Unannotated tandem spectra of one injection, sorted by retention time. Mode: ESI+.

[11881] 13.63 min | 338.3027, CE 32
338.3047 : 100
202.8721 : 11
220.8835 : 11
322.9542 : 8
310.9342 : 8
219.8695 : 8
218.8677 : 7
304.9431 : 6
221.8826 : 6
113.9451 : 4
201.8629 : 4
172.9015 : 4
58.0489 : 3

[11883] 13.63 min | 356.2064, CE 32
86.0962 : 100
58.0653 : 40
134.1166 : 40
80.9481 : 39
290.9635 : 38
162.1113 : 37
79.0440 : 31

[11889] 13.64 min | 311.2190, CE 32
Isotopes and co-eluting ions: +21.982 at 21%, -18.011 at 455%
311.2195 : 100
84.9597 : 3
296.9179 : 2
80.9478 : 2
146.9753 : 1
96.9384 : 1
218.8687 : 1
208.8804 : 1
284.8795 : 1
225.0444 : 1
84.0234 : 1
72.9366 : 1

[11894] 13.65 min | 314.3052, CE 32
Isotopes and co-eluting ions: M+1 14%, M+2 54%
314.3036 : 100
296.2949 : 81
255.2311 : 44
86.0600 : 27
300.0626 : 25
301.0599 : 9
57.0699 : 8
100.0764 : 8
80.9482 : 7
71.0853 : 7
91.0545 : 6
84.9595 : 5
104.0717 : 5

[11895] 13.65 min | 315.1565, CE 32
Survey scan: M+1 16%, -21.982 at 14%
315.1537 : 100
301.0613 : 18
297.2976 : 13
256.2369 : 8
84.9586 : 7
80.9475 : 6
297.1835 : 5
69.0143 : 4
268.8705 : 4
138.9339 : 3
118.9304 : 3

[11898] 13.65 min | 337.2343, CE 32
218.8674 : 100
220.8832 : 61
202.8735 : 57
322.9203 : 35
308.9013 : 31
208.8843 : 29
308.9703 : 28
258.8586 : 27
290.9609 : 27
190.8742 : 21
219.8705 : 20
234.9031 : 15
80.9480 : 14
248.8793 : 13
230.8675 : 13
242.9028 : 12
84.9601 : 11
326.0440 : 11
276.8742 : 11
203.8796 : 11
144.9595 : 11

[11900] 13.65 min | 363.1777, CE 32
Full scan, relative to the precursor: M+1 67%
84.9596 : 100
184.0743 : 97
272.3366 : 88

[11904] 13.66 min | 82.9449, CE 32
55.0546 : 100
56.0498 : 72
82.9449 : 24

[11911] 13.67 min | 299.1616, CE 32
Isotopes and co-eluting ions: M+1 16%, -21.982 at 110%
299.1650 : 100
285.0268 : 8
238.2139 : 8
255.8584 : 7
285.8604 : 6
272.8591 : 6
84.9598 : 6
256.2263 : 5
281.1869 : 5
254.8501 : 5
281.0548 : 4
285.1397 : 4
283.0444 : 4
69.0699 : 4
215.1475 : 4
80.9475 : 4
145.1013 : 4

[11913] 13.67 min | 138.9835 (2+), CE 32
86.6617 : 100
53.4271 : 84

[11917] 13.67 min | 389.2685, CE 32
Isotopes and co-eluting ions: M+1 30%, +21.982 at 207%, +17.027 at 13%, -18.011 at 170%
325.2515 : 100
371.2553 : 61
147.1178 : 34
353.2450 : 30
80.9475 : 21
145.0999 : 19
121.1002 : 17
307.2404 : 16
52.0366 : 13
137.9761 : 13

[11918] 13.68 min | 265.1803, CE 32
265.1776 : 100
209.1158 : 12
57.0701 : 12
220.9930 : 11
227.9505 : 10
202.9861 : 8
84.9594 : 7
232.9946 : 7
224.8766 : 6
237.9073 : 5
236.9539 : 5
146.9745 : 5
96.9370 : 4
251.0063 : 4
194.9103 : 4
188.9712 : 4
153.0531 : 3
190.9863 : 3
208.8817 : 3
206.8657 : 3
219.8980 : 3
220.2249 : 3
159.1139 : 3
218.8643 : 2

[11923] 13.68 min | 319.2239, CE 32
220.8832 : 100
218.8687 : 71
202.8733 : 66
304.9382 : 31
219.8756 : 19
203.8812 : 18
84.9377 : 16
201.8661 : 15
67.9351 : 15
234.9010 : 14
230.8687 : 11
287.1551 : 10
301.2180 : 9
84.9601 : 8
305.1702 : 8
51.9404 : 7
221.8829 : 7
131.9520 : 6
119.0636 : 5
80.9485 : 5
90.0415 : 5

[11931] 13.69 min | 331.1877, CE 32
98.9842 : 100
174.9927 : 20
80.9481 : 19
317.1256 : 19
229.0838 : 14
61.9042 : 11
173.0095 : 11

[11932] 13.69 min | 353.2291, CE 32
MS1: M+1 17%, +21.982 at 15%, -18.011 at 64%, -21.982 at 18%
353.2314 : 100
321.2101 : 2
324.9541 : 2
335.2185 : 2
80.9477 : 2
266.9836 : 2
113.9422 : 2
93.0319 : 2

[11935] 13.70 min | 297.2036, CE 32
283.0311 : 100
297.2027 : 93
265.1786 : 80
281.0510 : 52
253.8636 : 45
279.1873 : 36
265.0181 : 34
268.8221 : 27
84.9601 : 19
266.9973 : 17
285.0468 : 17
73.0468 : 15
208.8830 : 12
91.0569 : 12
283.1568 : 11
283.9200 : 10
182.8893 : 9
225.0446 : 9
255.2279 : 8
125.0948 : 7
90.8750 : 7

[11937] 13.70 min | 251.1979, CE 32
98.9844 : 100
173.0111 : 77
251.1988 : 69
161.0114 : 50
219.0162 : 33
206.9787 : 30
188.9682 : 24
143.0008 : 22
149.0249 : 18
80.9477 : 17
191.0227 : 17
99.0804 : 16
173.0439 : 16
84.9593 : 14
158.9938 : 12
219.0568 : 12
174.9923 : 12
218.9758 : 12
223.0787 : 11
236.9917 : 11
95.0849 : 10
167.0857 : 10
116.9840 : 10
139.0728 : 9
217.0002 : 8

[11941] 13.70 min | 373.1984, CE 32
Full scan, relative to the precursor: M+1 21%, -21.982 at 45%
373.1944 : 100
80.9478 : 6

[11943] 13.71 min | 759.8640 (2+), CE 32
598.8912 : 100
439.9171 : 44
599.8916 : 31
757.8663 : 29
596.8931 : 20
920.8223 : 13
453.9232 : 13
405.8712 : 12
437.9164 : 12
435.9207 : 12
397.8971 : 11
600.8811 : 11
440.9160 : 10
597.8934 : 10
584.8988 : 9
291.8004 : 8
612.8876 : 8
302.7953 : 8
184.0740 : 7
921.8082 : 6
308.8052 : 6
395.9061 : 6
538.8682 : 6
423.8777 : 6
279.8031 : 6
436.9116 : 6
594.8983 : 5
556.8770 : 5

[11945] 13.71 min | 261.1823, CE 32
261.1859 : 100
135.0130 : 39
153.0251 : 25
84.9598 : 25
201.0447 : 19
233.1069 : 16
220.8811 : 14
214.9650 : 13
169.9251 : 13
204.9392 : 12
215.0940 : 10
173.0484 : 10
133.0166 : 9
247.0035 : 9
187.9357 : 8
168.9224 : 7
86.9516 : 7

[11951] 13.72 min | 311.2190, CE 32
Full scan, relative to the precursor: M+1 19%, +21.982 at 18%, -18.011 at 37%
311.2194 : 100
294.0539 : 3
84.9596 : 3
80.9476 : 2
296.9154 : 2
208.8826 : 1
206.8690 : 1
264.8767 : 1
218.8696 : 1
96.9378 : 1
236.8787 : 1
284.8710 : 1
176.9893 : 1

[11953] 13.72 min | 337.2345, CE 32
218.8677 : 100
220.8828 : 54
202.8717 : 43
208.8837 : 38
308.9699 : 33
290.9629 : 30
308.9021 : 27
322.9171 : 24
219.8724 : 21
190.8725 : 20
301.2180 : 16
319.2242 : 15
230.8679 : 15
203.8796 : 14
248.8776 : 13
80.9471 : 13
258.8609 : 13
67.9344 : 12
252.8776 : 10
196.9028 : 10

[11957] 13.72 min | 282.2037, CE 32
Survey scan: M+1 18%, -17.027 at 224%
250.1777 : 100
84.9595 : 10
253.8796 : 8
118.0223 : 5
134.0972 : 5
61.9855 : 4
63.0347 : 4

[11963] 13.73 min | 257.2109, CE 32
242.9333 : 100
84.9597 : 66
80.9478 : 41
197.9568 : 26
224.9141 : 25
210.9377 : 21
200.9261 : 19
82.9447 : 18
196.9573 : 17
196.9206 : 17
95.0859 : 15
216.9146 : 14
242.9934 : 14
215.0066 : 14
145.9667 : 12
146.9763 : 12
197.0140 : 12
214.9335 : 11
197.9194 : 11
139.0180 : 11

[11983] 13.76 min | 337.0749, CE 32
337.0777 : 100
127.0365 : 6
218.8682 : 4
220.8833 : 3
202.8735 : 3
129.0533 : 2
290.9627 : 2
208.8844 : 2
308.9710 : 2
190.8741 : 1
308.8984 : 1
201.8668 : 1
322.9244 : 1
219.8715 : 1

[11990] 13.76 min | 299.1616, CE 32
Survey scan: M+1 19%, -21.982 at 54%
299.1650 : 100
285.0305 : 11
283.0459 : 7
281.0545 : 5
129.0541 : 5
255.8621 : 5
285.8575 : 5
197.1898 : 4
84.9600 : 4
253.8520 : 4
281.1870 : 3
268.9981 : 3
267.0181 : 3
81.0694 : 3
88.1071 : 3
145.1034 : 3
252.9043 : 3
267.1273 : 3
229.0163 : 3
272.8617 : 2
100.9388 : 2
254.8588 : 2

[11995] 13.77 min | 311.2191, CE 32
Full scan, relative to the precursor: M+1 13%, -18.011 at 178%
311.2213 : 100
84.9599 : 3
80.9483 : 2
296.9163 : 2
208.8866 : 1
176.9869 : 1
146.9746 : 1
82.9445 : 1
225.0421 : 1
218.8698 : 1
264.8836 : 1
246.8579 : 1
72.9367 : 1
241.0346 : 1
109.1009 : 1

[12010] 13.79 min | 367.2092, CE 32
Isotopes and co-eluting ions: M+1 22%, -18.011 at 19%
367.2088 : 100
57.0699 : 4
353.1064 : 3
80.9479 : 3
302.8122 : 3
335.2236 : 2
311.0121 : 2
161.0968 : 2
319.0605 : 2
90.9754 : 2
51.9437 : 1

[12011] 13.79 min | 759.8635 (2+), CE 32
598.8900 : 100
439.9151 : 41
599.8958 : 30
757.8717 : 24
596.8932 : 17
584.8984 : 10
597.8935 : 10
612.8925 : 10
759.8741 : 10
920.8346 : 9
435.9227 : 9
600.8930 : 9
437.9171 : 8
405.8800 : 8
453.9225 : 8
291.8063 : 7
397.9057 : 7
303.8063 : 6
440.9135 : 6
307.8013 : 6
308.8092 : 5
756.8613 : 5
538.8705 : 5
613.8981 : 5
761.8297 : 4
309.8114 : 4
190.8738 : 4
377.8719 : 4

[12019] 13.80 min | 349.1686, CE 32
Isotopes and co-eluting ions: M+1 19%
84.9598 : 100
335.1530 : 91
317.1420 : 35
102.9697 : 6
279.0893 : 5
272.9794 : 4
261.0773 : 2
223.0257 : 2
335.2371 : 2
335.2872 : 1
80.9466 : 1
71.9512 : 1
302.8043 : 1
336.1574 : 1
302.9506 : 1
139.0154 : 1
216.8734 : 1
249.9929 : 1

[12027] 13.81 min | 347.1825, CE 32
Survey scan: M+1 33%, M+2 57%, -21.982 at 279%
347.1821 : 100
333.1341 : 31
84.9596 : 24
315.1830 : 23
233.0695 : 12
277.0757 : 11
206.9274 : 9
279.1646 : 8
297.1767 : 8
80.9481 : 6
152.9530 : 5

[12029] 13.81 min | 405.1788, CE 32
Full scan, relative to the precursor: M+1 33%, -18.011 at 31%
80.9477 : 100
288.9792 : 48
61.9931 : 42

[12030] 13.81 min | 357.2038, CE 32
357.2051 : 100
80.9478 : 12
290.9579 : 8
218.8713 : 7
202.8743 : 7
302.7983 : 7
296.9550 : 6
73.1078 : 5

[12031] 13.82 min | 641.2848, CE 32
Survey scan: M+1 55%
227.1273 : 100
641.2886 : 87
453.1773 : 84
245.0686 : 52
227.0602 : 45
263.0805 : 15
80.9485 : 14
125.0963 : 13
397.1511 : 12
368.6501 : 12
51.0166 : 9
58.9133 : 9

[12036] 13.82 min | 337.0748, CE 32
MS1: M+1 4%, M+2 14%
337.0747 : 100
218.8670 : 4
220.8835 : 3
202.8733 : 3
322.9202 : 2
287.1301 : 2
305.1420 : 2
208.8838 : 1
308.8965 : 1
190.8727 : 1
290.9624 : 1
258.8649 : 1
308.9728 : 1
291.1034 : 1
234.9010 : 1
201.8628 : 1
230.8675 : 1
323.1522 : 1
200.8591 : 1

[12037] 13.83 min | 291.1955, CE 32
249.1850 : 100
218.8671 : 21
220.8842 : 12
208.8824 : 9
219.8702 : 6
276.9458 : 5
84.9592 : 4
202.8751 : 4
84.9381 : 4
233.1537 : 4
249.1254 : 4
176.0819 : 4
259.1201 : 4
263.0971 : 3
201.8660 : 3
102.9480 : 3
190.8739 : 3
56.9649 : 3
263.8273 : 3
72.9378 : 3
262.8277 : 3
67.9354 : 3
182.1461 : 2

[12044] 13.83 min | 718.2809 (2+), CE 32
286.0686 : 100
162.0762 : 97
268.0584 : 34
571.1280 : 33
144.0660 : 31
243.0266 : 27
447.1380 : 26
487.6140 : 26
528.0900 : 25
142.0269 : 24
509.1357 : 24
732.1901 : 21
689.1611 : 19
127.0387 : 17
124.0157 : 17
109.0281 : 16
126.0551 : 16
184.0361 : 15
250.0464 : 14
152.0704 : 14
404.0947 : 11
134.0599 : 11
346.0842 : 10
208.0347 : 10
232.0371 : 8
856.1680 : 8
813.1548 : 8
366.6027 : 8

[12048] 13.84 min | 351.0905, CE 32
337.1317 : 100
84.9596 : 71
351.0917 : 50
322.9549 : 33
304.9409 : 25
220.8845 : 22
218.8679 : 22
202.8724 : 21
319.1212 : 18
274.9802 : 11
333.1780 : 6
336.9417 : 5
219.8716 : 4
201.8633 : 4
272.9784 : 4
340.9628 : 4
80.9475 : 4
258.8651 : 3
102.9476 : 3
234.9027 : 3
135.1617 : 3

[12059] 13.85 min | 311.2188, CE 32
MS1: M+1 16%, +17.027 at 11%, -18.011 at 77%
311.2206 : 100
80.9478 : 3
84.9599 : 3
296.9185 : 2
225.0437 : 2
208.8828 : 2
220.8833 : 1
218.8698 : 1
81.0694 : 1
284.8804 : 1
109.1015 : 1

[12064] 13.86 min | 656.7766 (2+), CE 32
286.0692 : 100
447.1361 : 88
162.0762 : 76
448.1245 : 44
268.0580 : 38
243.0264 : 28
124.0162 : 21
142.0267 : 20
404.0949 : 19
109.0283 : 17
208.0366 : 16
144.0663 : 14
127.0397 : 11
98.9839 : 10
609.1846 : 10
225.0163 : 10
865.4186 : 10
152.0707 : 10
110.0597 : 9
430.1124 : 9
250.0470 : 8
386.0840 : 8
184.0369 : 6
304.0798 : 6
851.2035 : 6
287.0708 : 6
228.0848 : 6
170.0805 : 6

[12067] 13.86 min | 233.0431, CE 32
201.0446 : 100
173.0486 : 79
155.0381 : 25
219.0287 : 22
84.9598 : 21
191.0595 : 16
205.0103 : 13
99.0806 : 10
100.9911 : 9
189.0163 : 8
219.0627 : 7
183.0329 : 7
56.9650 : 7
186.9997 : 5
127.0074 : 3
115.0070 : 3
171.0060 : 3
175.0030 : 3
156.9915 : 3
102.9709 : 2
145.0173 : 2
205.0757 : 2
187.0644 : 2
173.0169 : 2
155.0651 : 1
218.9202 : 1
171.0355 : 1
215.0636 : 1

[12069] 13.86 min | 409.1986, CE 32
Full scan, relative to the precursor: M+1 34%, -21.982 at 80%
358.0367 : 100
80.9475 : 84
59.3222 : 67
165.2720 : 65

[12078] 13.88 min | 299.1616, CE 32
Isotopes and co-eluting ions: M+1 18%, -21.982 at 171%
299.1654 : 100
285.0264 : 19
285.1389 : 14
84.9595 : 13
283.0432 : 12
255.8609 : 8
270.8136 : 8
285.8571 : 7
267.1302 : 7
281.1926 : 7
281.0509 : 7
253.8497 : 7
215.1461 : 7
252.8990 : 6
271.8628 : 6
273.8685 : 6
80.9481 : 5

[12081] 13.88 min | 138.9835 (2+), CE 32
61.0324 : 100

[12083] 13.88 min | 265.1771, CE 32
220.9948 : 100
202.9851 : 76
227.9518 : 61
84.9597 : 57
251.0035 : 50
146.9742 : 49
208.8824 : 49
190.9840 : 41
232.9961 : 30
80.9478 : 30
220.9493 : 27
237.9066 : 27
72.9372 : 26
114.9484 : 26
62.9612 : 22
96.9372 : 22
57.0697 : 21
203.8815 : 21

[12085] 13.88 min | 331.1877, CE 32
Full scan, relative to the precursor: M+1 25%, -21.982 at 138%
331.1917 : 100
98.9843 : 23
302.7993 : 5
80.9483 : 5
299.1591 : 5
176.9878 : 4
84.9602 : 4
229.0891 : 3
296.9581 : 3
295.1318 : 3

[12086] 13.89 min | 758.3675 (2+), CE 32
598.8898 : 100
439.9153 : 32
596.8970 : 31
916.8520 : 24
599.8961 : 24
612.9022 : 20
453.9266 : 16
584.9014 : 16
594.8963 : 15
917.8384 : 15
405.8768 : 13
755.8701 : 12
435.9230 : 10
437.9198 : 10
743.8782 : 10
291.8050 : 9
585.9123 : 9
771.8628 : 8
600.8839 : 8
303.8065 : 8
307.8010 : 8
595.8884 : 7
538.8770 : 7
613.8998 : 7
597.9028 : 7
374.7276 : 7
918.8289 : 7
556.8748 : 6

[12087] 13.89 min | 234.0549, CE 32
202.0479 : 100
145.0500 : 87
174.0515 : 50
84.9596 : 27
220.0276 : 26
55.9346 : 21
156.0421 : 21
173.0479 : 19
90.9476 : 19
206.9259 : 15
72.9377 : 14
100.0842 : 12
71.9297 : 12
142.9802 : 11
219.9787 : 11
201.0434 : 11
158.9745 : 10
80.9480 : 9
173.9710 : 9
128.9625 : 9
99.0448 : 9
105.9343 : 9
148.8586 : 9
102.9479 : 9
145.9670 : 8

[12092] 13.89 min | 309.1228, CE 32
309.1253 : 100
208.8843 : 88
262.8907 : 50
190.8737 : 40
72.9371 : 35
277.1809 : 24
80.9483 : 24
206.8701 : 23
236.8786 : 20
84.9599 : 18
224.8750 : 17
294.9603 : 15
191.8822 : 14
55.9350 : 11
218.8686 : 11
262.8406 : 11
226.8943 : 10
221.1193 : 10
276.9473 : 9
115.0381 : 9
73.9502 : 8
84.9380 : 8
65.0657 : 7
83.9988 : 7
50.9495 : 6

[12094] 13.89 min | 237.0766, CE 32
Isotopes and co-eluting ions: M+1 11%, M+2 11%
224.0627 : 100
205.9889 : 21
99.0801 : 21
208.0697 : 20
84.9594 : 18
197.9274 : 17
224.9589 : 16
73.0466 : 16
195.9115 : 13
149.0597 : 13
196.9192 : 12
80.9479 : 12
226.0814 : 11
179.9176 : 10
223.9469 : 9
51.9402 : 8

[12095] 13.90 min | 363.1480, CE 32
335.1516 : 100
291.0467 : 21
204.8916 : 21
260.2915 : 20
83.8903 : 18
56.9277 : 18
115.0345 : 18

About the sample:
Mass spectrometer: Thermo Q Exactive HF-X Orbitrap
Preparation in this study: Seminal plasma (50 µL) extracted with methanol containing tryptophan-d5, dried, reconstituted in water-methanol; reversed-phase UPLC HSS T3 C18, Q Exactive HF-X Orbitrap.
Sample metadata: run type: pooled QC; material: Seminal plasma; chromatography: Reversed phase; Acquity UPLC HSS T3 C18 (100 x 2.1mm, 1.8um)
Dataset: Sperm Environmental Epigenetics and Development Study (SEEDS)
